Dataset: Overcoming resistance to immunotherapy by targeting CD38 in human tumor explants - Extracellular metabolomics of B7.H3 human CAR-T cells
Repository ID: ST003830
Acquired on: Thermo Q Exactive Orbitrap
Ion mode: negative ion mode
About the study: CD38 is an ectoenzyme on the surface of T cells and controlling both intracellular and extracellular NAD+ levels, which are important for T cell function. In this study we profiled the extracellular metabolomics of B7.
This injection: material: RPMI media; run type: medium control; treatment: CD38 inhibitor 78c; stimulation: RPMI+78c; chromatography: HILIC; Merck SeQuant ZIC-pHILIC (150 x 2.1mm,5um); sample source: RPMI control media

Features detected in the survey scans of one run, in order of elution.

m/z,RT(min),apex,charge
227.201,1.76,1.4e6,1
253.217,1.76,1.3e6,1
283.110,1.76,1.2e6,1
295.137,1.76,1.1e6,1
343.227,1.76,9.0e5,1
485.133,1.76,8.8e5,1
327.163,1.76,6.1e5,-
499.148,1.76,5.5e5,-
325.147,1.76,4.7e5,-
280.951,1.76,4.7e5,-
341.179,1.76,4.0e5,-
277.216,1.76,3.8e5,-
221.085,1.76,3.8e5,-
313.147,1.76,3.7e5,-
329.186,1.76,2.8e5,-
359.222,1.78,9.6e5,1
301.216,1.78,6.8e5,-
471.117,1.78,6.4e5,1
584.357,1.78,5.7e5,-
630.343,1.78,4.4e5,1
482.174,1.78,4.0e5,-
429.194,1.78,3.8e5,-
343.285,1.78,2.6e5,-
349.111,1.78,2.5e5,-
239.059,1.80,2.2e6,-
407.164,1.80,2.0e6,1
337.053,1.80,1.5e6,1
293.644,1.80,1.3e6,-
413.197,1.80,1.3e6,1
379.215,1.80,9.0e5,1
279.123,1.80,7.4e5,-
280.621,1.80,7.1e5,-
319.227,1.80,6.9e5,-
311.132,1.80,3.3e5,-
337.145,1.80,2.9e5,-
297.243,1.82,1.1e6,1
223.028,1.82,1.1e6,-
277.144,1.82,9.6e5,-
361.238,1.82,7.9e5,1
257.175,1.82,6.9e5,-
345.243,1.82,4.3e5,-
239.129,1.82,3.9e5,-
299.258,1.82,3.8e5,-
269.084,1.82,3.3e5,-
267.107,1.82,3.0e5,-
216.123,1.84,1.3e6,-
269.211,1.84,1.1e6,1
231.069,1.84,9.9e5,-
189.104,1.84,7.9e5,2
335.222,1.84,6.9e5,1
459.251,1.84,5.7e5,1
248.079,1.84,4.1e5,-
311.222,1.84,3.6e5,-
399.220,1.84,3.0e5,-
365.200,1.84,2.9e5,-
240.058,1.84,2.9e5,-
216.074,1.84,2.6e5,-
457.235,1.86,2.7e6,1
435.251,1.86,2.3e6,1
199.170,1.86,2.0e6,1
481.235,1.86,1.6e6,1
483.251,1.86,9.7e5,1
351.126,1.86,9.5e5,1
329.169,1.86,9.2e5,-
482.293,1.86,8.9e5,1
271.227,1.86,6.7e5,1
285.043,1.86,6.7e5,-
375.217,1.86,4.2e5,1
377.199,1.86,4.1e5,-
294.652,1.86,3.9e5,-
301.642,1.86,3.8e5,-
337.238,1.86,3.5e5,-
255.069,1.86,3.4e5,-
182.096,1.86,3.0e5,-
328.161,1.86,2.7e5,-
243.196,1.86,2.7e5,-
269.139,1.86,2.6e5,-
257.048,1.88,2.4e6,-
582.340,1.88,1.2e6,-
433.235,1.88,1.1e6,1
556.325,1.88,8.2e5,-
455.219,1.88,6.4e5,1
315.253,1.88,4.9e5,-
294.146,1.88,4.1e5,-
245.048,1.88,3.7e5,-
371.015,1.88,3.4e5,-
409.236,1.88,3.2e5,-
381.079,1.88,3.0e5,-
628.326,1.88,2.7e5,-
271.027,1.88,2.5e5,-
249.149,1.88,2.5e5,-
377.233,1.89,8.9e5,1
412.169,1.89,6.5e5,-
353.048,1.89,5.2e5,-
241.054,1.89,3.6e5,-
222.040,1.89,3.6e5,-
274.047,1.89,3.3e5,-
285.206,1.89,2.9e5,-
185.154,1.91,2.2e6,1
379.249,1.91,8.3e5,-
290.082,1.91,4.4e5,-
231.033,1.93,2.5e6,-
365.117,1.93,2.1e6,-
181.054,1.93,2.1e6,-
407.220,1.93,1.7e6,-
329.233,1.93,1.4e6,-
263.005,1.93,6.2e5,-
483.168,1.95,2.1e6,1
149.009,1.95,1.3e6,-
290.996,1.95,1.2e6,-
351.184,1.95,8.7e5,-
347.107,1.95,6.7e5,-
249.031,1.97,2.5e6,-
272.124,1.97,1.9e6,-
631.252,1.97,1.3e6,-
166.040,1.97,1.3e6,-
192.121,1.97,1.3e6,-
659.282,1.97,1.2e6,-
227.038,1.99,1.9e6,-
645.267,1.99,1.8e6,-
385.074,1.99,1.3e6,-
705.148,1.99,1.1e6,-
185.118,1.99,8.7e5,-
83.274,2.01,2.5e6,-
74.005,2.01,2.5e6,-
74.246,2.01,2.0e6,-
174.038,2.01,1.7e6,-
74.245,2.01,1.7e6,-
228.126,2.01,1.4e6,-
273.132,2.01,1.4e6,-
99.986,2.01,1.0e6,-
281.560,2.01,9.9e5,-
177.092,2.01,8.9e5,-
369.068,2.01,7.1e5,-
71.991,2.01,7.1e5,-
74.356,2.01,7.0e5,-
72.277,2.01,6.5e5,-
72.999,2.03,1.2e6,-
389.026,2.03,9.4e5,-
544.177,2.03,6.5e5,-
91.740,2.03,6.3e5,-
76.002,2.03,5.9e5,-
660.286,2.03,5.3e5,-
149.043,2.05,2.0e6,-
155.107,2.05,1.5e6,-
333.058,2.05,1.3e6,-
433.047,2.05,1.1e6,-
118.038,2.07,1.5e6,-
507.055,2.07,1.4e6,-
229.017,2.07,8.1e5,-
288.619,2.07,7.9e5,-
782.408,2.07,7.9e5,-
190.033,2.09,1.9e6,-
396.087,2.09,7.8e5,-
287.085,2.10,1.2e6,-
208.043,2.10,1.2e6,-
242.175,2.10,1.1e6,-
233.092,2.10,9.6e5,-
140.071,2.10,6.0e5,-
185.097,2.12,2.6e6,1
521.104,2.12,1.8e6,1
347.243,2.12,1.7e6,1
141.092,2.12,1.0e6,-
365.215,2.12,6.7e5,-
170.073,2.12,6.4e5,-
582.341,2.12,5.6e5,-
281.248,2.12,3.2e5,-
107.050,2.14,2.7e6,-
514.283,2.14,2.6e6,1
263.627,2.14,8.0e5,2
329.093,2.14,7.1e5,-
142.099,2.14,5.8e5,-
80.965,2.14,4.7e5,-
449.326,2.14,4.2e5,-
264.984,2.14,3.8e5,-
122.036,2.14,3.7e5,-
446.290,2.14,3.5e5,-
180.030,2.14,3.5e5,-
366.080,2.14,2.8e5,-
349.086,2.16,1.7e6,1
171.102,2.16,1.4e6,-
319.075,2.16,1.3e6,-
188.006,2.16,7.2e5,-
242.012,2.16,7.1e5,-
159.102,2.16,6.6e5,-
149.072,2.16,5.9e5,-
173.118,2.16,4.7e5,-
269.139,2.16,3.0e5,-
115.076,2.16,2.9e5,-
301.120,2.18,1.6e6,-
487.120,2.18,1.2e6,1
221.154,2.18,6.8e5,-
285.125,2.18,5.4e5,-
155.086,2.18,5.0e5,-
281.160,2.18,4.3e5,-
537.099,2.18,4.2e5,-
480.143,2.18,4.1e5,-
283.191,2.18,3.9e5,-
228.160,2.18,3.0e5,-
249.160,2.18,3.0e5,-
196.097,2.18,2.9e5,-
418.041,2.18,2.9e5,-
291.134,2.18,2.8e5,-
333.206,2.18,2.7e5,-
464.301,2.20,2.4e6,1
237.124,2.20,2.4e6,-
248.092,2.20,2.0e6,1
147.056,2.20,1.8e6,-
245.129,2.20,1.6e6,1
195.113,2.20,1.3e6,-
372.099,2.20,1.3e6,1
174.056,2.20,1.3e6,-
323.106,2.20,1.2e6,1
684.219,2.20,1.2e6,1
152.108,2.20,1.1e6,-
231.589,2.20,1.1e6,-
297.134,2.20,1.0e6,-
464.185,2.20,7.6e5,-
157.087,2.20,7.1e5,-
255.630,2.20,6.8e5,-
127.076,2.20,6.8e5,-
386.208,2.20,6.8e5,-
237.133,2.20,6.4e5,-
273.170,2.20,6.0e5,-
230.137,2.20,5.8e5,-
236.038,2.20,5.7e5,-
247.108,2.20,5.6e5,-
183.102,2.20,5.4e5,-
145.087,2.20,4.9e5,-
381.210,2.20,4.7e5,-
203.557,2.20,4.6e5,-
408.123,2.20,4.4e5,-
190.050,2.20,4.4e5,-
462.285,2.20,4.2e5,-
245.104,2.20,3.8e5,-
185.027,2.20,3.6e5,-
154.087,2.20,3.6e5,-
461.141,2.20,3.5e5,-
186.092,2.20,3.5e5,-
317.114,2.20,3.2e5,-
163.076,2.20,3.2e5,-
185.081,2.20,3.0e5,-
137.072,2.20,3.0e5,-
225.617,2.20,2.9e5,-
316.130,2.20,2.9e5,-
233.038,2.20,2.8e5,-
215.082,2.20,2.7e5,-
170.118,2.20,2.7e5,-
477.116,2.20,2.6e5,-
588.176,2.22,1.0e6,-
213.124,2.22,8.2e5,-
149.060,2.22,6.5e5,-
229.098,2.22,4.1e5,-
230.639,2.22,3.8e5,-
318.073,2.22,3.7e5,-
276.098,2.22,3.6e5,-
548.146,2.22,3.6e5,-
339.156,2.22,3.2e5,-
415.067,2.22,2.9e5,-
79.957,2.22,2.9e5,-
178.050,2.22,2.8e5,-
151.007,2.22,2.6e5,-
274.082,2.22,2.5e5,-
107.036,2.24,6.5e5,-
236.092,2.24,4.9e5,-
151.984,2.24,4.1e5,-
184.097,2.24,3.7e5,-
237.087,2.24,2.9e5,-
571.150,2.24,2.8e5,-
107.061,2.26,1.7e6,-
202.108,2.26,4.3e5,-
258.124,2.26,2.7e5,-
391.081,2.28,1.3e6,1
407.076,2.28,6.8e5,-
154.022,2.28,4.2e5,-
153.016,2.28,3.5e5,-
474.077,2.28,2.6e5,-
226.017,2.30,1.9e6,-
135.050,2.30,5.7e5,-
136.053,2.30,5.0e5,-
336.976,2.33,1.1e6,1
259.033,2.33,7.8e5,1
138.056,2.33,5.9e5,-
107.061,2.35,1.9e6,-
144.045,2.35,9.6e5,1
253.046,2.35,9.1e5,-
150.043,2.35,7.6e5,-
183.049,2.35,5.1e5,-
491.104,2.35,5.1e5,1
133.040,2.37,3.8e5,-
115.003,2.37,3.6e5,-
118.904,2.39,6.9e5,-
136.053,2.39,5.9e5,-
105.045,2.39,2.7e5,-
149.035,2.41,2.8e6,1
135.061,2.41,6.0e5,-
137.035,2.41,5.5e5,-
135.060,2.41,4.8e5,-
145.014,2.41,4.7e5,-
232.064,2.41,2.8e5,-
143.915,2.41,2.5e5,-
112.985,2.43,1.7e6,-
199.007,2.43,1.5e6,1
116.907,2.43,1.4e6,-
91.022,2.43,7.0e5,-
135.051,2.43,6.2e5,-
152.035,2.45,4.9e5,-
122.024,2.45,4.1e5,-
176.071,2.47,2.3e6,1
229.022,2.47,4.0e5,-
191.082,2.47,3.2e5,-
347.017,2.47,2.6e5,-
108.045,2.47,2.6e5,-
125.024,2.49,2.6e6,1
140.035,2.49,3.0e5,-
116.907,2.51,2.8e6,-
149.000,2.51,1.9e6,-
120.901,2.51,8.3e5,-
167.046,2.51,6.7e5,-
419.002,2.51,2.6e5,-
160.896,2.53,1.2e6,-
162.894,2.53,1.0e6,-
228.033,2.53,7.2e5,-
113.024,2.53,4.0e5,-
164.891,2.53,3.9e5,-
297.152,2.53,3.2e5,-
138.019,2.55,4.0e5,-
137.024,2.55,2.7e5,-
227.997,2.57,2.9e5,-
171.012,2.59,2.3e6,1
92.021,2.59,3.6e5,-
74.990,2.60,4.5e5,-
241.072,2.62,6.0e5,-
335.222,2.62,3.3e5,-
182.082,2.64,3.8e5,-
194.905,2.66,1.9e6,-
122.967,2.66,2.9e5,-
74.024,2.68,8.2e5,-
165.055,2.68,6.2e5,-
239.019,2.68,5.8e5,1
83.014,2.68,5.3e5,-
179.046,2.68,4.3e5,-
272.882,2.68,4.0e5,-
355.064,2.68,3.1e5,-
197.009,2.68,3.0e5,-
131.071,2.70,7.2e5,-
393.041,2.70,3.3e5,1
107.036,2.74,2.2e6,-
132.057,2.74,1.3e6,-
109.040,2.74,1.2e6,-
145.052,2.74,9.5e5,-
148.051,2.74,8.7e5,-
163.062,2.74,8.1e5,-
131.036,2.74,7.8e5,-
122.036,2.74,7.1e5,-
134.036,2.74,6.5e5,-
121.052,2.74,6.5e5,-
171.067,2.74,6.1e5,-
118.041,2.74,5.6e5,-
157.051,2.74,4.8e5,-
136.051,2.74,4.3e5,-
223.072,2.74,4.3e5,-
159.067,2.74,4.0e5,-
119.025,2.74,3.8e5,-
162.067,2.74,3.7e5,-
120.056,2.74,3.5e5,-
150.067,2.74,3.4e5,-
172.097,2.74,2.7e5,-
129.019,2.76,1.8e6,-
214.048,2.76,4.5e5,-
200.092,2.76,4.0e5,-
143.071,2.76,2.8e5,-
172.957,2.78,2.4e6,-
232.924,2.78,1.6e6,-
154.947,2.78,1.1e6,-
154.998,2.78,7.4e5,-
370.869,2.78,3.7e5,-
209.093,2.78,3.5e5,-
310.901,2.78,3.3e5,-
194.939,2.78,2.8e5,-
151.040,2.78,2.6e5,-
173.957,2.78,2.5e5,-
211.072,2.82,6.1e5,-
258.920,2.82,5.8e5,-
212.056,2.82,5.0e5,-
321.091,2.82,4.8e5,-
241.119,2.82,2.7e5,-
226.017,2.84,2.0e6,-
144.030,2.84,8.0e5,-
84.009,2.84,6.0e5,-
217.035,2.84,5.2e5,-
163.051,2.84,3.9e5,-
193.062,2.84,3.8e5,-
115.040,2.84,3.4e5,-
166.051,2.84,2.6e5,-
204.051,2.84,2.5e5,-
158.082,2.86,2.2e6,-
139.007,2.86,2.1e6,1
242.012,2.86,1.4e6,1
123.056,2.88,1.4e6,-
